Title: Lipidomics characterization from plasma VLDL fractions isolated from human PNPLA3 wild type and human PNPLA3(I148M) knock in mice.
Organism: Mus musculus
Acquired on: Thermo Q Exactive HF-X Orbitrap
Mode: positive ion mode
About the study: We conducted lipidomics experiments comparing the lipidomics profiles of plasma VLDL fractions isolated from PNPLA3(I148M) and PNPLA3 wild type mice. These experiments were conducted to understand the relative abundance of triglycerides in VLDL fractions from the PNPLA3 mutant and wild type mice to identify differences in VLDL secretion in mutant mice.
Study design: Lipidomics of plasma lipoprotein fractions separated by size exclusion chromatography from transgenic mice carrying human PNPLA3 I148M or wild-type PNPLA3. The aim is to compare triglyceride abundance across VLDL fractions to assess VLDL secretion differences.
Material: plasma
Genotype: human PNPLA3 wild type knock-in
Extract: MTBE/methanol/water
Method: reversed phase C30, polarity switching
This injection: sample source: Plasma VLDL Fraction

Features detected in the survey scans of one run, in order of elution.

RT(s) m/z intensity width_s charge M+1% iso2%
1194 329.1932 2.2e5 423 - - -
1194 542.4264 1.7e5 22 - - -
1194 430.3640 1.6e5 17 - - -
1194 214.0897 1.3e5 8 - - -
1195 680.5787 3.4e5 113 - - -
1195 455.3774 2.9e5 84 - - -
1195 1071.9396 1.8e5 19 - - -
1195 745.7543 1.3e5 6 - - -
1195 989.7939 4.6e5 7 1 68 -
1195 786.6846 3.6e5 105 - - -
1195 443.1830 3.5e5 217 - - -
1195 817.7126 2.3e5 11 - - -
1195 483.2719 2.1e5 28 - - -
1195 329.0050 2.1e5 106 - - -
1195 266.1965 2.0e5 189 - - -
1195 679.6350 1.8e5 17 - - -
1195 496.3846 1.8e5 26 - - -
1195 690.6956 1.6e5 13 - - -
1195 209.1648 1.6e5 14 - - -
1195 207.1492 1.5e5 22 - - -
1196 251.1114 4.5e5 242 - - -
1196 259.1400 2.7e5 419 - - -
1196 814.7147 2.0e5 42 - - -
1196 307.2490 1.9e5 118 - - -
1196 667.6624 1.7e5 23 - - -
1196 432.2381 1.6e5 11 - - -
1196 228.1456 1.6e5 15 - - -
1196 373.1831 1.6e5 15 - - -
1196 268.1395 1.6e5 4 - - -
1196 265.0034 1.5e5 6 - - -
1196 313.1981 1.4e5 11 - - -
1196 240.1529 1.4e5 4 - - -
1197 235.1551 2.5e5 375 - - -
1197 222.1348 1.7e5 12 - - -
1197 429.3189 1.3e5 5 - - -
1198 339.1390 2.9e5 178 - - -
1198 263.1865 1.5e5 26 - - -
1198 277.2018 1.4e5 6 - - -
1198 723.5197 1.4e5 12 - - -
1199 263.1249 4.0e5 129 - - -
1199 726.6112 2.3e5 117 - - -
1199 717.6142 2.2e5 108 - - -
1199 384.3472 1.8e5 65 - - -
1199 215.1754 1.7e5 78 - - -
1199 365.1922 1.6e5 49 - - -
1199 270.1426 1.6e5 15 - - -
1199 420.3318 1.6e5 33 - - -
1199 255.1449 1.5e5 20 - - -
1199 321.2643 1.5e5 11 - - -
1199 252.1810 1.5e5 25 - - -
1199 258.1560 1.5e5 20 - - -
1200 517.2564 3.8e5 155 - - -
1200 965.7012 2.9e5 5 - - -
1200 255.0749 2.7e5 139 - - -
1200 945.8261 2.5e5 4 - - -
1200 408.3322 1.8e5 52 - - -
1200 577.5683 1.7e5 13 - - -
1201 877.7829 3.6e5 4 - - -
1201 986.8900 3.0e5 137 - - -
1201 289.1621 2.1e5 170 - - -
1201 263.1491 1.9e5 28 - - -
1201 339.2137 1.5e5 24 - - -
1201 271.1763 1.5e5 22 - - -
1201 637.6247 1.5e5 12 - - -
1201 660.6092 1.4e5 17 - - -
1202 277.1405 3.1e5 123 - - -
1202 634.6335 2.5e5 109 - - -
1202 618.6382 1.8e5 9 - - -
1202 573.5720 1.7e5 8 - - -
1202 210.0850 1.4e5 5 - - -
1202 295.2491 2.6e5 106 - - -
1202 204.1594 2.2e5 116 - - -
1202 232.1544 2.1e5 243 - - -
1202 421.3518 2.0e5 134 - - -
1202 257.1359 1.9e5 285 - - -
1202 248.1867 1.7e5 105 - - -
1202 218.1079 1.7e5 5 - - -
1202 686.6564 1.6e5 4 - - -
1202 323.1824 1.6e5 17 - - -
1202 323.2188 1.3e5 10 - - -
1203 214.1801 1.7e5 13 - - -
1203 335.2190 1.4e5 18 - - -
1204 350.2662 4.3e5 133 - - -
1204 735.6373 1.7e5 6 - - -
1205 409.3120 3.4e5 193 - - -
1205 252.9093 1.3e5 6 - - -
1206 230.1238 4.1e5 392 - - -
1206 409.1982 1.9e5 91 - - -
1206 743.6784 1.8e5 8 - - -
1206 638.6274 1.8e5 36 - - -
1206 302.2336 1.4e5 10 - - -
1207 215.0791 4.1e5 134 - - -
1207 939.7769 3.2e5 5 - - -
1207 229.1658 3.0e5 214 - - -
1207 249.1554 2.4e5 207 - - -
1207 740.5785 1.9e5 13 - - -
1207 291.2537 1.8e5 11 - - -
1207 669.6292 1.8e5 8 - - -
1207 407.3346 1.6e5 9 - - -
1208 923.7120 4.2e5 6 1 65 -
1208 309.2277 2.4e5 82 - - -
1208 437.1933 2.1e5 169 - - -
1208 564.5363 1.9e5 9 - - -
1208 215.1755 1.7e5 10 - - -
1208 676.6612 1.6e5 8 - - -
1208 425.2871 1.6e5 7 - - -
1208 283.1873 1.5e5 10 - - -
1208 240.1080 1.3e5 7 - - -
1209 973.7263 4.4e5 6 1 68 57
1209 545.5409 2.4e5 69 - - -
1209 295.1877 2.3e5 435 - - -
1209 989.7941 1.9e5 3 - - -
1209 210.1601 1.9e5 174 - - -
1209 372.2800 1.9e5 10 - - -
1209 1071.9397 1.7e5 7 - - -
1209 339.2503 1.4e5 11 - - -
1209 689.6415 2.7e5 35 - - -
1209 392.2880 1.6e5 10 - - -
1210 341.1932 2.3e5 345 - - -
1210 381.1494 1.9e5 82 - - -
1210 240.1705 1.9e5 57 - - -
1210 275.1464 1.4e5 9 - - -
1211 319.2842 2.3e5 218 - - -
1211 327.0081 1.7e5 11 - - -
1211 224.1501 1.7e5 10 - - -
1211 628.4996 1.7e5 7 - - -
1211 406.2929 1.6e5 47 - - -
1211 668.6174 1.4e5 10 - - -
1212 207.0852 2.9e5 104 - - -
1212 856.7402 2.8e5 10 - - -
1212 941.7016 2.7e5 9 1 91 -
1212 551.2408 2.2e5 171 - - -
1212 295.2490 1.9e5 20 - - -
1212 229.1046 1.8e5 14 - - -
1212 230.1874 1.5e5 8 - - -
1213 932.7706 3.8e5 6 1 92 -
1213 877.7839 3.2e5 4 1 60 -
1213 351.3297 2.3e5 194 - - -
1213 615.4882 2.0e5 9 - - -
1213 338.2174 1.9e5 32 - - -
1213 745.7552 1.8e5 15 - - -
1214 797.6627 2.5e5 6 - - -
1214 282.1174 1.8e5 54 - - -
1214 265.1265 1.7e5 6 - - -
1214 311.2559 1.5e5 6 - - -
1215 883.7570 2.6e5 10 - - -
1215 277.2020 1.9e5 21 - - -
1215 309.2033 1.9e5 280 - - -
1215 214.0897 1.5e5 8 - - -
1216 226.1298 2.1e5 219 - - -
1216 952.7443 1.8e5 6 - - -
1216 251.1252 1.7e5 9 - - -
1216 295.2126 1.6e5 8 - - -
1216 343.2242 2.2e5 176 - - -
1217 891.6844 3.9e5 8 1 55 -
1217 217.6839 2.2e5 6 - - -
1217 913.7966 1.9e5 4 - - -
1217 217.6903 1.8e5 5 - - -
1217 213.1709 1.8e5 14 - - -
1217 327.1775 1.7e5 14 - - -
1218 301.1619 2.4e5 65 - - -
1218 224.9122 2.2e5 53 - - -
1218 719.6499 2.2e5 38 - - -
1218 337.2343 2.0e5 249 - - -
1218 577.5677 1.9e5 12 - - -
1218 331.2090 1.9e5 9 - - -
1218 211.0967 1.7e5 9 - - -
1218 265.0034 1.7e5 15 - - -
1218 731.7219 1.4e5 11 - - -
1219 928.7323 2.5e5 13 - - -
1219 976.7449 2.3e5 4 - - -
1219 323.1453 2.0e5 57 - - -
1219 469.3931 2.0e5 26 - - -
1219 340.3321 1.8e5 31 - - -
1220 880.7175 4.1e5 7 1 69 -
1220 1041.8230 2.3e5 6 - - -
1220 713.6560 2.1e5 17 - - -
1220 221.1011 2.1e5 11 - - -
1220 915.6849 2.1e5 7 - - -
1220 542.4266 1.7e5 14 - - -
1220 254.1610 1.6e5 25 - - -
1221 997.8041 2.7e5 14 - - -
1221 1016.8137 2.4e5 3 - - -
1221 228.1456 2.4e5 10 - - -
1221 637.6243 2.3e5 17 - - -
1221 240.1526 2.1e5 10 - - -
1221 438.2273 1.9e5 17 - - -
1221 751.6324 1.7e5 8 - - -
1222 224.1944 2.5e5 9 - - -
1222 605.6001 2.0e5 7 - - -
1222 814.7140 1.7e5 6 - - -
1223 917.6992 4.5e5 8 1 64 -
1223 224.1875 3.0e5 10 - - -
1223 219.0859 2.0e5 15 - - -
1223 335.2190 1.9e5 8 - - -
1223 224.4386 1.7e5 8 - - -
1223 224.4449 1.5e5 7 - - -
1223 390.2978 2.3e5 96 - - -
1223 385.2924 2.2e5 10 - - -
1223 265.1328 1.6e5 5 - - -
1224 882.7549 5.2e5 10 1 85 -
1225 300.2015 3.3e5 453 - - -
1225 384.3470 2.1e5 17 - - -
1225 252.1449 2.1e5 7 - - -
1225 918.7537 1.6e5 5 - - -
1226 261.1311 3.8e5 286 - - -
1226 241.0956 2.3e5 108 - - -
1226 770.6901 2.2e5 101 - - -
1226 311.2557 1.6e5 4 - - -
1227 327.0082 2.0e5 7 - - -
1228 648.6296 3.2e5 83 - - -
1228 263.1490 2.1e5 27 - - -
1228 269.1605 2.1e5 271 - - -
1229 934.7858 4.3e5 10 - - -
1229 333.1880 4.1e5 69 - - -
1229 967.7155 3.7e5 6 - - -
1229 236.6913 3.7e5 6 - - -
1229 938.7999 3.6e5 7 - - -
1229 443.3343 3.5e5 173 - - -
1229 237.1335 2.9e5 175 - - -
1229 289.1620 2.6e5 37 - - -
1229 725.6879 2.5e5 34 - - -
1229 217.6902 2.4e5 5 - - -
1229 373.1835 2.1e5 9 - - -
1229 806.7239 4.8e5 15 1 44 -
1229 891.6846 4.5e5 4 - - -
1229 359.1673 3.9e5 128 - - -
1229 223.1173 3.8e5 136 - - -
1229 283.2127 3.7e5 27 - - -
1229 217.6840 3.2e5 5 - - -
1229 224.9092 3.2e5 6 - - -
1229 212.1586 3.1e5 63 - - -
1229 265.0906 3.1e5 67 - - -
1229 272.1547 3.0e5 274 - - -
1229 266.1727 3.0e5 23 - - -
1229 999.8133 2.8e5 4 1 101 -
1229 236.6985 2.6e5 5 - - -
1229 227.1868 2.6e5 446 - - -
1229 937.7978 2.6e5 10 - - -
1229 293.2698 2.5e5 143 - - -
1229 236.9423 2.3e5 4 - - -
1229 248.1241 2.3e5 46 - - -
1229 313.1166 2.3e5 112 - - -
1229 381.3405 2.1e5 8 - - -
1229 686.6567 2.0e5 20 - - -
1229 309.1304 1.8e5 28 - - -
1229 564.5355 1.8e5 12 - - -
1229 278.2689 1.7e5 10 - - -
1230 987.8112 5.1e5 4 1 99 -
1230 996.8006 5.0e5 3 1 41 -
1230 976.7978 5.0e5 4 - - -
1230 230.4454 4.4e5 5 - - -
1230 575.5036 3.8e5 6 - - -
1230 951.8844 3.8e5 4 - - -
1230 253.2022 3.7e5 168 - - -
1230 224.9136 3.4e5 17 - - -
1230 973.8662 3.3e5 9 - - -
1230 618.6380 2.9e5 34 - - -
1230 345.1883 2.4e5 98 - - -
1230 265.0034 2.2e5 11 - - -
1230 717.6139 2.2e5 19 - - -
1230 297.1669 2.1e5 20 - - -
1230 408.3318 1.9e5 17 - - -
1230 254.1611 1.9e5 13 - - -
1230 323.1825 1.8e5 17 - - -
1231 329.0048 2.1e5 25 - - -
1231 266.1474 2.1e5 30 - - -
1231 216.1456 2.0e5 9 - - -
1231 327.1775 1.9e5 6 - - -
1231 701.7288 1.9e5 19 - - -
1232 406.3290 4.5e5 163 - - -
1232 265.1657 2.5e5 133 - - -
1232 329.1933 2.3e5 13 - - -
1232 255.2178 2.2e5 209 - - -
1232 311.1445 2.2e5 9 - - -
1232 231.1350 2.2e5 63 - - -
1232 205.0748 2.2e5 5 - - -
1232 668.6168 2.1e5 12 - - -
1232 452.3581 1.7e5 10 - - -
1232 593.5896 1.7e5 10 - - -
1233 889.7258 3.3e5 5 - - -
1233 267.1569 1.7e5 13 - - -
1234 257.1606 2.2e5 167 - - -
1234 766.7185 1.9e5 6 - - -
1235 310.2350 5.2e5 128 - - -
1235 722.5894 4.8e5 12 - - -
1235 863.7105 4.5e5 6 1 67 -
1235 592.5869 3.9e5 49 - - -
1235 295.1878 2.6e5 14 - - -
1235 770.6908 2.3e5 9 - - -
1235 341.1115 2.2e5 6 - - -
1235 323.1452 2.0e5 6 - - -
1235 308.2430 1.9e5 13 - - -
1235 665.5990 1.9e5 16 - - -
1235 571.4611 1.9e5 8 - - -
1235 341.1568 1.9e5 8 - - -
1235 340.3320 1.8e5 10 - - -
1236 759.6732 3.2e5 68 - - -
1236 212.1492 2.8e5 11 - - -
1236 337.1603 1.5e5 7 - - -
1236 344.1761 2.7e5 16 - - -
1236 343.2240 1.9e5 8 - - -
1237 374.3026 3.8e5 174 - - -
1237 849.6951 3.0e5 4 - - -
1237 248.0453 2.6e5 75 - - -
1237 248.1352 2.6e5 153 - - -
1237 381.1493 1.9e5 10 - - -
1237 337.2340 1.9e5 8 - - -
1237 686.4394 1.8e5 4 - - -
1237 437.1935 1.8e5 5 - - -
1237 252.1448 1.7e5 4 - - -
1237 606.6017 1.7e5 9 - - -
1238 265.2386 2.2e5 209 - - -
1238 287.1464 2.1e5 11 - - -
1238 702.5370 1.8e5 14 - - -
1238 646.6697 1.8e5 15 - - -
1239 818.7237 2.8e5 5 - - -
1239 453.3982 2.0e5 6 - - -
1239 295.2129 1.9e5 6 - - -
1239 979.8135 1.8e5 7 - - -
1240 943.7172 4.7e5 6 1 47 -
1240 331.1122 3.8e5 42 - - -
1240 230.6913 3.0e5 7 - - -
1240 690.6961 2.4e5 34 - - -
1240 230.6983 2.1e5 8 - - -
1240 313.1980 1.8e5 12 - - -
1240 432.2803 1.8e5 12 - - -
1240 327.0080 1.7e5 11 - - -
1240 230.9490 1.6e5 4 - - -
1241 276.1067 3.5e5 110 - - -
1241 954.7606 3.5e5 3 - - -
1241 224.4385 3.2e5 7 - - -
1241 952.8005 2.8e5 4 - - -
1241 388.2541 2.8e5 95 - - -
1241 573.5719 2.5e5 11 - - -
1241 577.5679 2.4e5 12 - - -
1241 280.1759 2.3e5 23 - - -
1241 215.1753 2.0e5 17 - - -
1242 224.1875 5.1e5 7 - - -
1242 1019.8395 4.0e5 8 1 58 -
1242 998.8167 3.9e5 14 1 78 -
1242 963.8128 3.8e5 4 - - -
1242 224.1945 3.8e5 10 - - -
1242 425.3663 2.6e5 119 - - -
1242 283.0801 2.5e5 9 - - -
1242 224.4451 2.3e5 6 - - -
1242 453.3252 2.1e5 13 - - -
1242 207.1492 1.7e5 25 - - -
1243 254.1244 3.0e5 138 - - -
1243 268.1021 2.4e5 61 - - -
1243 1071.9384 2.1e5 8 - - -
1243 676.6608 2.1e5 4 - - -
1243 297.1668 1.8e5 8 - - -
1243 327.1777 1.7e5 6 - - -
1243 362.1508 4.3e5 793 - - -
1243 244.1655 3.8e5 34 - - -
1243 272.9696 3.1e5 38 - - -
1243 294.1550 3.0e5 20 - - -
1243 224.1757 2.9e5 130 - - -
1243 241.2022 2.6e5 18 - - -
1243 351.3298 2.6e5 25 - - -
1243 265.2022 2.4e5 119 - - -
1243 239.1043 1.7e5 7 - - -
1243 257.1606 1.7e5 3 - - -
1244 748.5248 3.7e5 29 - - -
1244 768.7076 3.4e5 4 1 71 -
1244 204.1594 2.4e5 11 - - -
1244 309.1304 2.0e5 10 - - -
1245 275.1229 5.1e5 14 - - -
1245 661.6620 5.1e5 74 - - -
1245 336.3259 3.2e5 24 - - -
1245 295.2488 2.1e5 11 - - -
1246 573.4873 5.0e5 5 - - -
1246 211.6902 5.0e5 5 - - -
1246 226.1912 4.2e5 64 - - -
1246 393.3202 4.0e5 98 - - -
1246 211.9348 4.0e5 5 - - -
1246 421.3512 3.1e5 7 - - -
1246 271.2266 3.0e5 198 - - -
1246 211.9407 3.0e5 5 - - -
1246 745.7548 2.8e5 24 - - -
1246 269.1720 2.6e5 378 - - -
1246 269.1971 2.6e5 96 - - -
1246 283.1869 2.4e5 11 - - -
1246 452.3585 2.3e5 11 - - -
1246 222.1346 2.2e5 12 - - -
1247 317.1567 4.0e5 56 - - -
1247 752.5212 3.5e5 61 - - -
1247 729.7606 2.3e5 8 - - -
1248 201.1597 3.6e5 20 - - -
1248 202.1380 3.4e5 6 - - -
1248 210.1601 2.9e5 6 - - -
1248 311.1825 2.3e5 18 - - -
1249 953.8222 5.2e5 6 - - -
1249 602.5218 4.5e5 8 - - -
1249 684.6116 3.9e5 23 - - -
1249 393.3328 3.9e5 44 - - -
1249 319.1724 3.7e5 94 - - -
1249 645.6656 5.2e5 54 - - -
1249 232.1121 4.5e5 94 - - -
